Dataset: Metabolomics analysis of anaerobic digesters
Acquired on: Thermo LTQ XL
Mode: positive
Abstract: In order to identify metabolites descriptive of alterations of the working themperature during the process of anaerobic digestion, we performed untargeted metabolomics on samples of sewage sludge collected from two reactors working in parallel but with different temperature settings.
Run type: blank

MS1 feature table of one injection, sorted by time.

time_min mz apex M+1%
8.46 424.363 5.4e3 -
8.47 79.990 4.7e3 -
8.47 128.035 4.6e3 -
8.47 309.098 4.5e3 -
8.47 199.189 4.4e3 -
8.49 164.107 1.6e4 -
8.49 286.106 6.8e3 -
8.51 83.060 8.8e3 -
8.51 288.117 7.5e3 -
8.51 199.039 5.0e3 -
8.52 391.224 5.3e3 -
8.52 146.094 5.3e3 -
8.55 114.091 1.5e4 -
8.55 207.159 8.0e3 -
8.55 119.089 5.4e3 -
8.55 131.162 4.7e3 -
8.57 64.015 1.9e5 -
8.58 120.966 1.6e4 -
8.58 326.067 8.1e3 -
8.58 267.172 5.9e3 -
8.58 354.285 5.5e3 -
8.58 570.457 4.7e3 -
8.58 380.337 4.5e3 -
8.60 165.109 3.8e4 -
8.60 123.940 5.5e3 -
8.60 81.520 5.4e3 -
8.63 192.141 1.2e4 -
8.63 399.358 9.5e3 -
8.63 197.165 4.6e3 -
8.64 124.087 9.6e3 -
8.66 251.185 5.6e3 -
8.66 104.107 4.9e3 -
8.67 286.105 6.9e3 -
8.67 611.354 6.5e3 -
8.67 118.116 5.4e3 -
8.69 64.015 2.2e5 -
8.69 104.992 2.0e4 -
8.69 95.060 8.6e3 -
8.69 407.205 7.2e3 -
8.69 143.081 5.3e3 -
